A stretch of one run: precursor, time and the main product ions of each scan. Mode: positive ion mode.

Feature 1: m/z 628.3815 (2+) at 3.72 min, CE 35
(988.609, 45)
(507.293, 39)
(477.900, 36)
(415.255, 43)
(404.011, 36)
(371.100, 66)
(363.788, 40)
(355.069, 73)
(338.167, 36)
(299.774, 37)
(177.112, 44)
(173.465, 64)
(173.457, 53)
(133.085, 100)

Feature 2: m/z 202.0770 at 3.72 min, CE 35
(202.077, 100)
(187.796, 3)
(173.460, 8)
(147.381, 3)
(147.371, 5)
(147.362, 7)
(147.352, 6)
(147.342, 6)
(141.043, 3)
(124.584, 3)
(97.355, 3)
(82.646, 3)
(80.529, 3)
(55.646, 3)

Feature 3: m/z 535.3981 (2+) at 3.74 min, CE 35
(491.428, 76)
(471.795, 95)
(441.914, 55)
(421.614, 62)
(255.491, 50)
(242.539, 50)
(177.112, 74)
(173.465, 61)
(173.458, 64)
(147.373, 70)
(147.363, 92)
(147.354, 75)
(147.334, 53)
(133.085, 100)

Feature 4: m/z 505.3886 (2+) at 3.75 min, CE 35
(952.225, 15)
(501.434, 16)
(446.184, 17)
(362.219, 20)
(358.744, 16)
(221.137, 18)
(177.111, 35)
(173.462, 26)
(147.378, 16)
(147.369, 16)
(147.360, 24)
(147.350, 17)
(147.341, 18)
(133.085, 100)

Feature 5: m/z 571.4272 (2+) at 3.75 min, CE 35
(958.394, 22)
(663.389, 22)
(608.380, 22)
(435.258, 26)
(379.134, 20)
(375.744, 19)
(221.639, 32)
(221.137, 43)
(218.974, 19)
(199.124, 26)
(177.111, 49)
(173.463, 26)
(146.173, 17)
(133.085, 100)

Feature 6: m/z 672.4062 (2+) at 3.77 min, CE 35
(443.812, 36)
(389.505, 36)
(334.870, 32)
(321.194, 35)
(256.613, 33)
(221.616, 36)
(177.111, 36)
(173.464, 71)
(173.457, 46)
(147.368, 56)
(147.358, 61)
(147.349, 49)
(147.252, 31)
(133.085, 100)

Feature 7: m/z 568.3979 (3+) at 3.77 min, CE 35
(908.378, 18)
(705.871, 18)
(432.603, 14)
(410.386, 15)
(367.914, 16)
(296.633, 13)
(287.539, 13)
(242.072, 14)
(217.384, 16)
(202.977, 12)
(177.111, 13)
(173.467, 36)
(173.457, 100)
(157.435, 13)

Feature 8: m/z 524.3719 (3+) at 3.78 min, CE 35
(774.933, 19)
(680.127, 20)
(507.423, 100)
(486.862, 22)
(365.185, 18)
(348.707, 18)
(283.174, 20)
(192.149, 14)
(184.072, 25)
(173.465, 40)
(168.299, 13)
(149.946, 14)
(133.085, 52)
(132.866, 12)

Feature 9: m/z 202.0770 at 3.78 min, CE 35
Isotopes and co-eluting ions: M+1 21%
(202.077, 100)
(103.077, 3)
(85.107, 3)
(79.885, 2)
(72.041, 2)
(64.071, 2)

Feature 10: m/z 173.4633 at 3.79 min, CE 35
(164.894, 36)
(146.924, 40)
(115.075, 100)
(102.860, 36)
(73.064, 60)
(66.900, 36)
(62.919, 38)
(58.076, 35)
(55.054, 95)

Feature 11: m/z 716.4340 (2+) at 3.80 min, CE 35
(1273.219, 60)
(716.444, 93)
(699.409, 78)
(452.969, 51)
(422.930, 50)
(228.644, 52)
(177.111, 74)
(173.464, 72)
(173.457, 63)
(147.371, 55)
(147.362, 92)
(147.353, 100)
(147.344, 54)
(133.085, 71)

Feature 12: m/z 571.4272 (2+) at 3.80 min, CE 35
(942.118, 15)
(740.343, 14)
(501.624, 16)
(488.578, 15)
(469.396, 15)
(378.278, 14)
(293.802, 14)
(221.138, 28)
(177.111, 48)
(173.473, 13)
(173.464, 91)
(173.454, 30)
(147.809, 13)
(133.085, 100)

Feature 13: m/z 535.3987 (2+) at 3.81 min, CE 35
(1001.045, 17)
(825.515, 17)
(737.260, 17)
(549.434, 16)
(471.792, 23)
(318.792, 20)
(316.934, 19)
(306.548, 17)
(261.394, 20)
(221.137, 21)
(177.111, 34)
(173.463, 100)
(133.085, 52)
(123.809, 13)

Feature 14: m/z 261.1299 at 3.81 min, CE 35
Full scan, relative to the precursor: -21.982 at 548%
(261.130, 100)
(240.878, 31)
(213.992, 35)
(134.938, 31)
(125.934, 36)
(110.057, 36)
(104.944, 35)

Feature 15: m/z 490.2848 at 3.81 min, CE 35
(389.366, 63)
(353.192, 54)
(280.213, 52)
(275.778, 51)
(89.059, 100)
(87.107, 61)

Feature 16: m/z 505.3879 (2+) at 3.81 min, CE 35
(960.034, 8)
(670.452, 8)
(456.638, 7)
(413.763, 7)
(404.443, 7)
(362.222, 22)
(328.131, 6)
(252.166, 7)
(243.150, 6)
(221.137, 17)
(177.111, 29)
(173.461, 100)
(136.075, 10)
(133.085, 53)

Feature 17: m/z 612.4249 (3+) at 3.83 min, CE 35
(1548.009, 48)
(1088.101, 42)
(912.392, 40)
(595.475, 100)
(595.344, 60)
(366.158, 45)
(325.217, 47)
(221.137, 39)
(177.111, 53)
(173.464, 63)
(147.369, 41)
(147.360, 53)
(147.351, 53)
(147.343, 50)

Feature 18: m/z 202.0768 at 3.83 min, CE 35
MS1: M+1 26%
(202.077, 100)
(86.059, 3)
(64.031, 3)
(56.991, 2)

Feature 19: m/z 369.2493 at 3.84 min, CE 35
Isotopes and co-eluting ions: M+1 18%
(369.249, 100)
(259.011, 12)
(257.866, 10)
(185.187, 13)
(167.117, 39)
(97.039, 24)
(81.069, 12)

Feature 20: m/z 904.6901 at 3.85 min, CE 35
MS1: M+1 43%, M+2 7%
(888.665, 100)
(815.960, 34)
(760.222, 48)
(613.455, 41)
(580.173, 37)
(552.028, 33)
(544.196, 32)
(540.022, 39)
(533.330, 43)
(473.785, 44)
(470.061, 36)
(381.674, 41)
(239.009, 39)
(133.085, 95)

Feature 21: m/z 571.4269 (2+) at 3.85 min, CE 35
(708.044, 16)
(563.416, 16)
(479.928, 13)
(437.275, 13)
(423.533, 12)
(321.176, 16)
(309.190, 15)
(238.557, 12)
(221.138, 22)
(177.111, 43)
(173.464, 52)
(173.455, 23)
(133.085, 100)
(117.090, 15)

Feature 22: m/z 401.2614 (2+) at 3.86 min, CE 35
(647.101, 53)
(593.342, 57)
(393.543, 57)
(278.325, 61)
(194.320, 55)
(173.459, 100)
(157.009, 51)
(147.467, 42)
(139.744, 40)
(138.393, 43)
(124.850, 37)
(123.852, 37)
(113.855, 34)
(89.059, 87)

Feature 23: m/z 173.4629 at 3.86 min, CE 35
(173.461, 100)
(160.617, 26)
(160.609, 28)
(141.611, 27)
(138.215, 32)
(125.497, 26)
(97.037, 28)
(83.696, 27)
(81.720, 33)
(73.892, 31)
(61.159, 26)
(57.187, 28)
(53.789, 34)
(52.792, 26)

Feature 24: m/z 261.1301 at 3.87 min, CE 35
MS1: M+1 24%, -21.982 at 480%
(261.130, 83)
(173.460, 100)
(105.495, 28)
(89.638, 29)
(74.527, 33)
(65.192, 29)

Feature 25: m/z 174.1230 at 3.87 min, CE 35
(145.890, 52)
(73.064, 73)
(70.885, 62)
(60.055, 100)
(55.054, 52)

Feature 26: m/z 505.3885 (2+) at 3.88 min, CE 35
(609.392, 15)
(547.330, 18)
(457.207, 35)
(447.221, 19)
(429.211, 20)
(362.222, 37)
(282.143, 21)
(223.106, 15)
(221.138, 30)
(195.111, 31)
(177.111, 60)
(173.459, 85)
(136.075, 81)
(133.085, 100)

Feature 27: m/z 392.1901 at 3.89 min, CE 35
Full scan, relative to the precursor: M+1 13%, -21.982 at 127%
(392.190, 100)
(378.254, 4)
(374.182, 4)
(224.911, 3)
(171.990, 4)
(123.925, 3)
(121.911, 4)
(105.015, 4)
(89.059, 5)

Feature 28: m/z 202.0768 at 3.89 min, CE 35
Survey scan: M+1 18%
(202.077, 100)
(130.844, 3)
(63.058, 3)
(53.083, 4)

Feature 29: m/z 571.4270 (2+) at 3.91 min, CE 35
(680.413, 20)
(652.409, 19)
(475.086, 19)
(358.647, 21)
(324.512, 18)
(322.699, 16)
(221.137, 36)
(201.277, 18)
(177.111, 57)
(173.461, 56)
(142.894, 14)
(133.085, 100)
(126.677, 18)
(117.090, 15)

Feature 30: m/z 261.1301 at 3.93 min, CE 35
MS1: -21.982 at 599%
(261.130, 100)
(188.203, 19)
(160.202, 17)
(104.076, 19)
(83.022, 24)
(63.058, 19)

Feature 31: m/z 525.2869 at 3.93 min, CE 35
(525.286, 100)
(485.810, 18)
(429.702, 16)
(394.060, 14)
(292.903, 13)
(255.885, 15)
(199.984, 14)
(196.127, 16)
(184.072, 26)
(118.902, 13)
(89.059, 16)
(86.033, 14)
(84.097, 14)

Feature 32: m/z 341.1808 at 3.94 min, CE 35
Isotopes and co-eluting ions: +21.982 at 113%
(298.972, 59)
(252.216, 70)
(129.102, 100)
(116.071, 56)
(83.956, 51)
(72.081, 71)

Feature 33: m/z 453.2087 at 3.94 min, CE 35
(453.209, 100)
(395.363, 49)
(359.078, 38)
(250.749, 42)
(218.835, 35)
(126.985, 32)
(122.994, 32)
(87.084, 33)
(78.991, 36)
(67.025, 33)

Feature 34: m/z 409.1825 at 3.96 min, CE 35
(409.182, 100)
(295.540, 20)
(173.466, 76)
(173.456, 78)
(98.958, 23)

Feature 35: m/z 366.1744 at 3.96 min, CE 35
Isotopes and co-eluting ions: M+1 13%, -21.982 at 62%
(366.174, 100)
(348.163, 7)
(327.913, 3)
(250.115, 3)
(155.082, 3)
(66.994, 2)

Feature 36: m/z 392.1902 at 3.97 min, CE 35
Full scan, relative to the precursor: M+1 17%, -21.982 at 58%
(392.190, 100)
(374.178, 6)
(347.167, 6)
(302.037, 4)
(259.180, 3)
(89.059, 3)
(85.906, 3)

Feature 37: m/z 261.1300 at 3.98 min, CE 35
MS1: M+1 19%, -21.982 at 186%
(261.130, 100)
(207.097, 12)
(174.513, 10)
(173.458, 62)
(159.178, 10)
(120.592, 9)
(115.427, 10)
(75.657, 10)
(75.602, 9)

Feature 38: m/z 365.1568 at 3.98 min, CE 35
(347.650, 100)
(107.903, 93)
(69.001, 97)
(63.934, 97)

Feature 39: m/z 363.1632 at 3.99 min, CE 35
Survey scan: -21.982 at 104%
(363.163, 100)
(343.729, 20)
(225.102, 17)
(176.918, 19)
(108.142, 18)
(84.906, 20)
(83.036, 17)
(82.867, 17)
(62.047, 23)
(62.016, 18)

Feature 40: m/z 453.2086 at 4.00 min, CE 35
(453.208, 100)
(410.438, 14)
(395.362, 28)
(379.266, 13)
(327.039, 12)
(271.237, 14)
(175.081, 12)
(120.061, 16)

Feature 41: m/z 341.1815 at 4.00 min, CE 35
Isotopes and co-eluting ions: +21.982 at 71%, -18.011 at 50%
(305.167, 78)
(282.153, 63)
(252.096, 80)
(233.229, 68)
(129.102, 100)
(98.060, 79)
(81.107, 72)

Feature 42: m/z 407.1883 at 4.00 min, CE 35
(407.188, 100)
(278.800, 30)
(276.876, 33)
(238.784, 30)
(156.010, 36)
(154.120, 33)
(129.854, 31)

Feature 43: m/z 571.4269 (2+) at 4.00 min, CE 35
(1036.369, 29)
(856.738, 28)
(697.446, 27)
(439.675, 28)
(410.564, 27)
(385.151, 30)
(368.998, 28)
(221.138, 28)
(177.111, 91)
(173.460, 55)
(147.370, 28)
(147.360, 44)
(147.351, 28)
(133.085, 100)

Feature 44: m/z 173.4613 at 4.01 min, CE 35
(166.677, 100)
(89.149, 90)
(70.952, 74)
(70.065, 85)
(63.436, 78)
(60.968, 75)
(55.519, 82)
(52.544, 76)

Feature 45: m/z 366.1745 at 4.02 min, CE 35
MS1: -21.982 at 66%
(366.174, 100)
(334.999, 8)
(255.206, 8)
(220.012, 7)
(193.853, 8)
(179.192, 8)
(98.060, 8)

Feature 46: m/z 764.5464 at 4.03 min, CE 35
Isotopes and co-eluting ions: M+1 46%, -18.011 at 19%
(743.370, 5)
(652.424, 5)
(567.941, 5)
(513.263, 5)
(473.805, 5)
(191.999, 4)
(143.946, 3)
(133.099, 4)
(113.899, 3)
(109.145, 3)
(102.102, 100)
(85.028, 2)

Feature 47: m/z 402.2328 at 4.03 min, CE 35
(397.512, 19)
(337.870, 20)
(289.775, 19)
(173.464, 100)
(173.455, 41)
(136.668, 18)
(125.276, 16)
(121.493, 17)
(98.229, 21)
(83.200, 17)
(81.239, 18)
(67.369, 16)

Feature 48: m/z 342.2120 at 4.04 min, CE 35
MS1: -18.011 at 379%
(215.936, 100)
(187.866, 96)
(152.904, 92)
(74.027, 91)

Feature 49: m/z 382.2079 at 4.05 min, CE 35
(183.076, 98)
(144.914, 40)
(129.102, 96)
(123.135, 49)
(70.065, 100)

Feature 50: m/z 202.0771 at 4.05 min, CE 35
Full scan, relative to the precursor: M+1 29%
(202.077, 100)
(151.959, 3)
(129.866, 3)
(107.904, 3)

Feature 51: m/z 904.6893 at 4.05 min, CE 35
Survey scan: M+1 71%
(435.448, 92)
(327.736, 100)
(220.834, 93)
(207.827, 89)
(198.857, 88)
(133.085, 85)
(126.162, 64)
(109.925, 63)

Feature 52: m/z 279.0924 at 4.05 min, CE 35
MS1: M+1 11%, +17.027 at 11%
(239.063, 100)
(221.036, 27)
(220.060, 64)
(219.056, 52)
(150.026, 42)
(90.964, 24)

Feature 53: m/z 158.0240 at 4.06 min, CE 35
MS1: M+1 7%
(137.957, 25)
(102.886, 21)
(94.026, 100)

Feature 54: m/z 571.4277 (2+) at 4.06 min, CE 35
(657.580, 14)
(584.131, 13)
(557.896, 15)
(528.604, 13)
(428.261, 13)
(243.461, 12)
(221.138, 18)
(177.111, 55)
(173.461, 25)
(134.371, 10)
(134.088, 11)
(133.085, 100)
(132.467, 11)
(117.090, 13)

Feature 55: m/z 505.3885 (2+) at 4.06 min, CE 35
(821.706, 27)
(503.304, 31)
(362.222, 34)
(289.272, 22)
(274.083, 22)
(221.137, 40)
(220.262, 22)
(204.191, 23)
(177.111, 43)
(174.336, 19)
(173.465, 47)
(173.457, 43)
(160.107, 23)
(133.085, 100)

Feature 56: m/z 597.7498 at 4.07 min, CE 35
(452.241, 46)
(443.530, 47)
(177.112, 43)
(156.868, 41)
(133.085, 91)
(123.000, 41)
(120.906, 38)
(89.059, 100)
(87.044, 52)

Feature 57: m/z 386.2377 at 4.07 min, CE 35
(355.120, 53)
(325.328, 100)
(236.191, 54)
(186.021, 54)
(65.016, 49)
(63.921, 56)

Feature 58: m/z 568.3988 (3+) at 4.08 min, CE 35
(551.449, 100)
(482.019, 47)
(470.670, 41)
(214.786, 32)
(212.058, 33)
(206.219, 33)
(177.111, 61)
(173.465, 32)
(173.458, 52)
(147.376, 51)
(147.368, 48)
(147.359, 65)
(147.350, 42)
(147.342, 40)

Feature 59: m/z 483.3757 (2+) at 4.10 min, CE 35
(378.025, 25)
(283.174, 40)
(238.144, 27)
(232.127, 26)
(210.139, 20)
(202.529, 24)
(177.111, 33)
(173.465, 49)
(173.457, 46)
(155.248, 21)
(133.085, 100)
(128.895, 22)
(121.856, 20)
(108.625, 18)

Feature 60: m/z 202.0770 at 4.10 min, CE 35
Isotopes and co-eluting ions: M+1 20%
(202.077, 100)
(152.896, 4)
(142.905, 4)
(140.991, 4)
(98.120, 4)
(86.059, 4)

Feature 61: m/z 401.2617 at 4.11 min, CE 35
(385.708, 48)
(262.174, 56)
(217.177, 55)
(182.004, 46)
(133.085, 85)
(126.960, 46)
(89.059, 100)
(73.028, 56)
(72.068, 49)
(66.906, 47)

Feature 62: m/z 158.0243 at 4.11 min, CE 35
(94.026, 100)
(70.065, 84)

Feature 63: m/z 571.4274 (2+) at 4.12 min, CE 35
(1099.842, 13)
(905.687, 11)
(654.361, 11)
(596.248, 12)
(521.642, 11)
(439.894, 12)
(428.764, 14)
(412.586, 13)
(321.946, 12)
(221.137, 13)
(199.125, 15)
(177.111, 37)
(173.460, 100)
(133.085, 82)

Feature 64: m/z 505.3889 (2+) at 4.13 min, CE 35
(821.152, 47)
(585.165, 50)
(443.221, 54)
(405.667, 67)
(347.010, 52)
(254.026, 49)
(177.111, 69)
(173.459, 86)
(161.670, 47)
(147.382, 62)
(147.372, 69)
(147.362, 79)
(147.353, 90)
(133.085, 100)

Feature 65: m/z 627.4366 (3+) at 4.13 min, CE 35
(1501.603, 21)
(681.690, 23)
(534.714, 18)
(523.148, 18)
(520.083, 20)
(286.698, 20)
(223.064, 16)
(215.982, 17)
(213.742, 19)
(173.465, 100)
(173.455, 75)
(172.739, 14)
(154.136, 14)

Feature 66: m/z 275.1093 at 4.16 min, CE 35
(226.368, 9)
(223.691, 8)
(220.255, 8)
(173.466, 49)
(173.457, 100)
(151.744, 9)
(95.787, 8)
(83.340, 8)
(81.332, 8)
(77.045, 9)
(74.851, 8)
(65.066, 8)

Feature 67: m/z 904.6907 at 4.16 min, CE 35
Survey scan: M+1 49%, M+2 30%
(830.001, 88)
(644.549, 97)
(402.667, 92)
(219.802, 72)
(197.879, 67)
(136.941, 51)
(134.819, 49)
(133.085, 100)
(106.081, 40)
(105.055, 49)
(102.038, 55)
(99.866, 45)
(93.876, 45)

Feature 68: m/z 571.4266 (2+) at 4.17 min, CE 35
(893.450, 11)
(799.731, 12)
(741.915, 12)
(631.644, 11)
(393.263, 11)
(342.297, 11)
(312.134, 11)
(221.137, 26)
(181.391, 11)
(177.111, 28)
(173.462, 100)
(170.275, 13)
(150.374, 10)
(133.085, 87)

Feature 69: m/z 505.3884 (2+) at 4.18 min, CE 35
(591.354, 17)
(580.835, 16)
(547.329, 15)
(377.222, 14)
(369.688, 13)
(362.221, 34)
(362.057, 15)
(243.150, 23)
(221.137, 29)
(177.111, 56)
(173.466, 53)
(173.457, 100)
(166.863, 12)
(133.085, 74)

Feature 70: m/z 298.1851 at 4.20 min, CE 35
(257.283, 61)
(87.044, 100)
(78.060, 63)
(62.941, 70)

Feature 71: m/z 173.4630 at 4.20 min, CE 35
(173.462, 100)
(156.358, 37)
(120.587, 31)
(119.935, 30)
(112.945, 31)
(93.451, 29)
(64.866, 38)
(61.171, 34)
(53.201, 31)
(51.679, 29)
(51.475, 28)

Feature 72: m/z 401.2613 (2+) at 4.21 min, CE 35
(319.374, 9)
(274.575, 8)
(260.333, 9)
(201.425, 10)
(197.422, 9)
(190.039, 8)
(183.634, 9)
(173.468, 20)
(173.458, 100)
(155.409, 8)
(133.675, 8)
(133.085, 13)
(132.632, 8)
(89.059, 18)

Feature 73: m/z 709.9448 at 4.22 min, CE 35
(664.460, 13)
(496.270, 15)
(260.229, 13)
(221.862, 13)
(177.113, 32)
(133.086, 74)
(129.837, 11)
(127.061, 11)
(89.060, 100)
(87.044, 38)
(82.943, 11)

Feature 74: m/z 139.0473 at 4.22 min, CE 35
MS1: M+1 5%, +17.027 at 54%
(124.099, 68)
(123.091, 82)
(121.039, 100)
(98.984, 44)
(83.060, 74)

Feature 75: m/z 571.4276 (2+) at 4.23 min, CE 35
(829.518, 15)
(563.416, 20)
(511.176, 13)
(428.760, 25)
(385.367, 12)
(342.344, 12)
(287.129, 12)
(280.305, 13)
(221.138, 22)
(199.124, 13)
(177.111, 37)
(173.462, 100)
(133.085, 79)
(117.090, 15)

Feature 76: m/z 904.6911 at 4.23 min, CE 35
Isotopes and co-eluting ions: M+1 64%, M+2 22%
(888.671, 100)
(820.046, 71)
(491.394, 70)
(330.344, 71)
(256.920, 57)
(251.842, 57)
(177.111, 52)
(172.178, 49)
(172.157, 43)
(138.835, 42)
(133.085, 91)

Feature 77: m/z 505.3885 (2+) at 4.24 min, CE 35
(858.307, 15)
(754.844, 14)
(591.358, 15)
(503.305, 20)
(497.376, 14)
(362.221, 43)
(331.117, 15)
(221.137, 42)
(199.124, 23)
(184.664, 14)
(177.111, 36)
(173.466, 58)
(173.457, 96)
(133.085, 100)

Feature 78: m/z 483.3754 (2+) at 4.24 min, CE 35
(628.656, 9)
(572.692, 10)
(514.738, 9)
(477.272, 9)
(443.931, 9)
(393.350, 9)
(372.014, 8)
(340.208, 11)
(283.174, 8)
(281.807, 10)
(177.112, 24)
(173.459, 100)
(135.764, 7)
(133.085, 34)

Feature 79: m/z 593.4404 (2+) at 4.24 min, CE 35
(1026.717, 44)
(1001.884, 37)
(999.974, 32)
(820.959, 40)
(449.518, 32)
(313.578, 34)
(222.335, 38)
(177.111, 43)
(173.462, 73)
(147.371, 43)
(147.360, 83)
(147.350, 46)
(147.341, 42)
(133.085, 100)

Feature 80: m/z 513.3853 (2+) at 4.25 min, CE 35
(681.089, 29)
(629.966, 29)
(510.559, 28)
(276.584, 24)
(219.009, 25)
(204.380, 25)
(194.482, 24)
(173.459, 100)
(169.082, 22)
(152.060, 23)
(133.085, 84)
(122.776, 21)
(117.742, 18)
(114.457, 22)

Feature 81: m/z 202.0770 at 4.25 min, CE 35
(202.077, 100)
(182.978, 3)
(156.138, 5)
(112.075, 3)
(104.971, 3)
(71.068, 5)
(70.065, 7)
(67.901, 3)
(67.007, 3)
(55.908, 3)

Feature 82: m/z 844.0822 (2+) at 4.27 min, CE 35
(1649.164, 60)
(1617.584, 54)
(1075.326, 54)
(889.791, 55)
(844.078, 98)
(815.110, 49)
(684.567, 56)
(602.200, 52)
(506.674, 52)
(370.052, 57)
(311.559, 51)
(258.115, 52)
(177.111, 100)
(173.464, 66)

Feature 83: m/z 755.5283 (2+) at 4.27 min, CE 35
(1474.241, 41)
(1101.675, 48)
(968.958, 45)
(945.731, 46)
(199.871, 40)
(177.111, 66)
(173.465, 58)
(173.457, 65)
(147.379, 47)
(147.370, 59)
(147.361, 74)
(147.351, 50)
(147.343, 50)
(133.085, 100)

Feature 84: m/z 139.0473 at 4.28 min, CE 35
(139.050, 53)
(124.099, 100)
(123.091, 67)
(121.039, 72)
(119.854, 38)
(95.073, 39)
(93.044, 52)
(83.060, 48)
(81.044, 89)
(80.945, 47)
(78.897, 41)
(50.009, 40)

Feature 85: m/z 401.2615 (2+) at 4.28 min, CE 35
(632.300, 23)
(609.945, 23)
(560.705, 22)
(545.425, 21)
(463.007, 22)
(405.116, 20)
(365.811, 19)
(260.376, 20)
(256.538, 18)
(223.123, 19)
(177.111, 25)
(173.464, 100)
(133.085, 19)
(89.059, 23)

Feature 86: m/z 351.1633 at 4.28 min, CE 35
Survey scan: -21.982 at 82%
(351.163, 100)
(263.821, 9)
(169.150, 11)
(148.877, 10)
(144.035, 9)

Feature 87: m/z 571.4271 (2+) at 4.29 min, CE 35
(1074.860, 17)
(1000.185, 20)
(722.136, 18)
(558.922, 21)
(491.422, 20)
(477.119, 18)
(428.762, 39)
(292.581, 17)
(269.508, 17)
(221.137, 20)
(199.124, 30)
(177.111, 35)
(173.461, 88)
(133.085, 100)

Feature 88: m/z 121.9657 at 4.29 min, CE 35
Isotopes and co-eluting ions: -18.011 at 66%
(102.065, 88)
(80.049, 73)
(63.089, 100)

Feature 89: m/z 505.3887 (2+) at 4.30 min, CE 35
(741.662, 7)
(696.435, 10)
(652.413, 9)
(591.354, 11)
(547.330, 10)
(503.305, 9)
(441.231, 10)
(362.724, 11)
(362.221, 22)
(221.138, 10)
(200.263, 8)
(177.111, 28)
(173.459, 100)
(133.085, 63)

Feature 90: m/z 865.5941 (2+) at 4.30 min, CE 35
(1372.015, 34)
(1308.175, 35)
(854.199, 39)
(519.627, 32)
(323.276, 35)
(304.962, 30)
(301.163, 34)
(203.344, 34)
(190.228, 30)
(179.430, 27)
(173.461, 100)
(172.113, 26)
(171.969, 24)
(160.120, 26)

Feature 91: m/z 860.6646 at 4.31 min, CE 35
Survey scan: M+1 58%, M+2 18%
(283.297, 78)
(249.775, 84)
(225.051, 85)
(209.131, 75)
(194.163, 100)
(189.806, 92)
(177.154, 71)
(176.936, 76)
(122.912, 71)
(111.092, 72)

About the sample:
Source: Homo sapiens
Instrument: Obitrap ID-X Tribrid
Material: tibial bone
Method: HILIC, positive ESI, metabolomics
Decomposition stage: Fresh
Time: 2-10 days (fresh, pre-placement)
Clinical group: deceased body donor
Data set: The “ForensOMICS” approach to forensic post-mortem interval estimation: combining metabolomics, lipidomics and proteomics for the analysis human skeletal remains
